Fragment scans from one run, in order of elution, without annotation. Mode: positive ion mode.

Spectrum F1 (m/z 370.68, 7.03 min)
strong (>30%): 284.62 354.69
medium (5-30%): 146.77 188.78 200.92 229.81 293.40 317.63 325.22 328.19 335.78 339.67 350.74 351.61 352.68
weak (<5%): 341.55

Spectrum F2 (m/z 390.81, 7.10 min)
strong (>30%): 148.85 166.65 278.61
medium (5-30%): 112.37 260.26
weak (<5%): 391.00

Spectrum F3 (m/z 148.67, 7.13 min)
strong (>30%): 116.55 134.36 148.80
medium (5-30%): 120.57 130.59
weak (<5%): 72.42 129.78 132.62

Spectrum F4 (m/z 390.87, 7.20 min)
strong (>30%): 148.84 166.61 278.66
medium (5-30%): 259.72 260.42
weak (<5%): 112.48 180.43

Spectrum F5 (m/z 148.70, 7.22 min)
strong (>30%): 116.57 148.88
medium (5-30%): 115.95 120.92 129.89 130.56 133.39 134.36
weak (<5%): 72.19 72.85 93.01 104.87

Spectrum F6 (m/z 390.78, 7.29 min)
strong (>30%): 148.86 166.67 278.58
medium (5-30%): 260.30
weak (<5%): 120.80

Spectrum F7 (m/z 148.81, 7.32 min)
strong (>30%): 116.55 134.56 148.84
medium (5-30%): 72.18 92.97 120.69 130.70 138.34
weak (<5%): 58.56 84.79 102.76 106.78

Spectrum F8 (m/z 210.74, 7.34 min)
strong (>30%): 148.76 192.59 204.71
medium (5-30%): 125.27 163.69 177.69 182.80 184.55 196.31 198.44 211.03
weak (<5%): 150.72 168.44 178.61

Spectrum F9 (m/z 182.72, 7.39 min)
strong (>30%): 154.65
medium (5-30%): 126.65 182.73
weak (<5%): 167.41

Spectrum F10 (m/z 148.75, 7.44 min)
strong (>30%): 116.55 134.39 148.83
medium (5-30%): 72.72 102.33 115.88 120.47 129.84 130.66
weak (<5%): 132.87

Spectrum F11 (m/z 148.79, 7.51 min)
strong (>30%): 116.59 134.45 148.83
medium (5-30%): 42.63 106.61 129.92 133.34
weak (<5%): 89.75 115.97 120.81 130.69 138.69

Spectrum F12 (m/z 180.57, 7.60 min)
strong (>30%): 162.73
medium (5-30%): 94.63 104.81 110.65 134.28 148.53 149.47 152.27 180.77
weak (<5%): 105.79 119.93 120.73 141.30 147.75 152.97 165.25

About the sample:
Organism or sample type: Pseudomonas aeruginosa
Mass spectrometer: LCQ Advantage
Preparation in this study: Culture extracts fractionated into seven fractions (A-G), each run in triplicate; LC-MS/MS on an LCQ Advantage ion trap.
Sample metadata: strain: PA14; treatment: untreated
Project: Biofilm inhibitor taurolithocholic acid alters colony morphology, specialized metabolism, and virulence of Pseudomonas aeruginosa
Accession: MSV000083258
